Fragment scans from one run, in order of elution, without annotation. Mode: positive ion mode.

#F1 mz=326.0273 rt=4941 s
222.9937   3
223.9782   7
224.9789   33
248.9734   2
266.0058   42
266.9894   100
284.0163   2
285.0002   2

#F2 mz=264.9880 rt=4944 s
221.9926   8
222.9766   100
223.9782   49
224.9788   16
247.9720   4
264.9869   74

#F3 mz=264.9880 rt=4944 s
123.0978   5
149.1024   5
150.9821   6
161.1888   6
177.2063   4
181.0481   12
191.2297   5
201.0133   6
203.1041   4
205.1126   12
207.0791   7
209.1369   5
219.0316   12
221.2697   6
223.1575   13
246.2484   19
247.1245   100
248.0525   16

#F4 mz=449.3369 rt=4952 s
141.0928   8
142.1600   11
179.0049   9
290.1302   11
291.1385   20
361.3184   13
389.1059   52
390.1796   20
391.0708   36
392.0338   15
405.1747   8
406.1384   16
407.3528   7
413.2244   7
431.3738   100
432.2484   21
433.2488   15
440.2407   12

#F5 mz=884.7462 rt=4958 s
184.0248   100
185.0774   6
478.4927   4
578.6624   4
601.6184   4
618.5890   3
699.3009   4
772.7645   5
800.8689   4
824.5027   11
826.0309   10
826.8644   10
842.5726   5
852.3569   4
866.0586   7
866.8904   15
867.6533   14
875.8317   6

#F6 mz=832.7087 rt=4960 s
183.9554   100
185.0107   14
186.1474   3
220.9838   3
281.0764   4
355.1387   12
548.4326   3
570.3575   3
577.1946   5
649.7710   4
745.4573   5
772.6190   8
773.7074   4
774.4279   4
788.4836   4
814.6279   21
815.6299   9
819.8781   3

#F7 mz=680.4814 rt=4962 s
294.1754   9
471.3701   8
472.2335   8
516.4498   9
531.3588   11
535.2891   9
568.2455   16
594.2354   9
598.6470   10
600.0131   9
620.0088   32
621.7695   20
624.5393   49
638.3034   10
655.6895   9
661.9218   10
662.7011   100
663.5699   43

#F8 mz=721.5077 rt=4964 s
121.0652   3
131.0698   2
133.0860   20
147.0807   2
184.0731   100
185.0767   20
186.0778   5
247.2054   9
291.2316   12

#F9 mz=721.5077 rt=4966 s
184.0019   20
185.0136   4
221.0184   4
573.5807   3
599.3559   2
618.7560   2
634.7662   3
637.1431   3
648.7207   2
661.4608   4
662.4253   12
664.6565   3
678.1749   3
703.6118   5
704.3815   27
705.5024   100
712.7963   4
715.9041   4

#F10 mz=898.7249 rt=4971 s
184.0403   74
492.4059   8
520.4770   9
599.4735   14
601.8069   11
811.5927   6
813.6270   6
815.7174   7
835.7649   7
838.6573   10
839.8522   15
853.0840   6
854.4934   7
855.8312   6
880.1064   13
881.5405   100
882.4683   8
883.3928   6

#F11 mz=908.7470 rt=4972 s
183.9816   25
341.2050   4
601.7129   6
607.6939   15
627.8080   5
635.6349   5
649.8461   4
663.7383   5
725.6995   10
823.7966   6
826.6790   9
828.6991   4
849.0415   29
849.7648   100
850.8441   10
890.5862   5
891.8242   9
899.4791   7

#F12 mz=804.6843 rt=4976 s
184.0081   100
566.5276   4
591.4332   6
744.2722   3
745.4957   7
786.5856   7
787.5137   3

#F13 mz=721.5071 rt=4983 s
184.0085   100
184.9557   7
369.0653   8
526.1096   7
569.5316   10
581.5463   9
633.9919   8
657.8298   15
661.2941   38
662.1823   12
663.2063   13
677.1078   9
678.3042   7
680.0818   13
685.3059   14
702.6738   20
703.4501   52
704.6802   18

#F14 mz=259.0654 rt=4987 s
81.0919   6
161.1108   5
177.2132   5
197.1253   6
199.1269   50
200.0760   8
202.2115   5
203.1829   10
213.1918   17
214.0694   6
215.0496   14
216.1102   10
217.0855   48
223.1807   8
231.2837   16
241.1814   100
242.1353   33
244.2044   5

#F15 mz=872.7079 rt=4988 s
184.1159   100
464.5611   7
490.3021   6
492.5256   12
575.5361   6
599.6079   6
687.7977   10
748.7872   7
812.6475   15
813.8141   16
815.7174   6
827.1115   10
845.5452   6
850.1251   5
854.6332   31
855.6062   42
858.3694   6
864.9381   5

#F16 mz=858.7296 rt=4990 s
183.9672   100
185.0476   6
186.0998   3
602.4705   3
717.8489   2
771.6807   3
798.6033   3
799.6073   3
800.6185   4
801.3347   3
840.6663   10
841.5708   6

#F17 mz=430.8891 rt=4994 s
208.8776   10
210.9277   5
318.9065   52
320.9018   100
412.3164   2
413.1930   5

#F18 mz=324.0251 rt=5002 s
180.0474   2
211.1788   5
218.9736   2
226.1518   2
227.2774   3
239.1751   2
253.0868   3
263.9865   100
264.9788   44
266.3167   7
267.2005   3
275.1226   2
278.0877   2
281.0521   3
287.2868   3
305.3166   6
306.2290   17
307.3049   3

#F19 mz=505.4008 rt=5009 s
354.7531   5
401.2883   6
405.2569   7
420.1223   5
428.2870   5
429.2810   8
432.3755   5
443.2946   5
445.2096   37
446.0084   5
447.1513   26
461.3248   5
463.3756   7
469.2830   10
475.4388   6
487.3614   100
488.3331   44
496.6828   39

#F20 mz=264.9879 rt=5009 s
221.9925   7
222.9765   100
223.9781   53
224.9788   18
247.9719   4
264.9869   79

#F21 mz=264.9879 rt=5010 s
145.1242   5
151.0532   7
163.1888   7
165.2003   13
167.0242   6
181.1139   24
201.1175   7
205.1136   13
207.2434   15
209.0689   9
219.2467   14
222.2070   6
223.2393   19
229.2715   8
243.8648   11
246.2250   12
247.2631   100
248.2182   10

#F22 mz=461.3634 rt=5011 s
141.1440   12
289.2496   21
303.2334   11
307.1893   7
401.1854   22
402.2539   13
403.1988   23
404.1669   5
405.2330   6
417.3474   4
419.2967   5
425.4565   4
429.3032   3
443.4165   40
444.2354   20
453.4054   5
459.3090   6
461.3641   100

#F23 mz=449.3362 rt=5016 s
151.1070   7
266.1005   8
290.2201   9
291.1992   13
308.2968   6
309.3139   13
386.0292   7
389.1538   48
391.1349   31
391.9286   6
393.4229   11
403.2944   8
406.2189   16
407.2058   8
413.4795   11
431.3681   100
432.4110   27
433.3250   7

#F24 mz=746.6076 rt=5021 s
183.9727   100
184.9049   4
478.3238   2
547.3738   10
563.6957   2
605.6503   10
661.4840   2
685.8608   2
686.5128   5
687.5737   3
688.3416   2
703.5022   6
727.8965   7
728.5922   11
729.5068   10
736.9202   5

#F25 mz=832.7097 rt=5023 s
184.0051   100
184.9632   15
186.0452   9
355.1010   7
594.4797   3
677.3030   3
748.5083   2
772.5203   5
773.7578   8
797.3693   4
801.6561   2
814.4790   7
815.5070   10
816.8252   3

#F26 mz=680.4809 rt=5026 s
290.2079   11
356.2856   12
396.0108   9
550.7390   10
556.4300   10
568.3864   11
575.3781   19
584.3304   23
595.1735   39
608.4134   21
620.3741   39
621.7584   37
624.5455   53
636.4362   28
644.3669   17
650.4285   10
662.4655   95
663.4374   100

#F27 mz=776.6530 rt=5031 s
183.9716   100
185.1126   5
306.3033   3
392.2803   3
421.1646   3
485.5056   4
547.6700   8
567.2900   3
590.7660   4
591.4899   10
635.6750   3
716.2152   4
716.8706   5
732.2479   4
734.4617   6
752.3225   3
758.6346   27
759.6292   16

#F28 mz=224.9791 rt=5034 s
139.1134   15
152.0260   10
153.1867   15
168.0853   32
179.1284   70
181.2154   23
182.1075   61
183.9602   17
197.0261   38
207.2430   100

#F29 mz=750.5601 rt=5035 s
184.0061   60
185.0401   10
364.2408   15
390.3446   5
563.6594   5
619.5664   4
633.4573   4
653.9436   5
690.4302   20
691.8688   26
692.5890   6
707.2816   6
707.9926   5
718.2712   5
729.1862   7
732.2576   29
732.9327   6
750.5575   100

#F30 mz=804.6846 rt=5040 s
184.0399   100
186.0767   2
591.4867   3
621.8878   3
663.3997   4
744.5398   3
745.6013   3
746.8402   2
786.6102   8
787.6233   4

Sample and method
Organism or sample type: Homo sapiens
Acquired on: LTQ Orbitrap Velos
Study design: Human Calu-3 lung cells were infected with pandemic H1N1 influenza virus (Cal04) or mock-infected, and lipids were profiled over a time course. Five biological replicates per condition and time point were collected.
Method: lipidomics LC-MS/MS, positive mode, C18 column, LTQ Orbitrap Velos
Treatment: mock infection
Extract: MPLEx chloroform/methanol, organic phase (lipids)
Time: 7 h
Material: cultured lung cells, lipid extract
Strain: Calu-3
Project: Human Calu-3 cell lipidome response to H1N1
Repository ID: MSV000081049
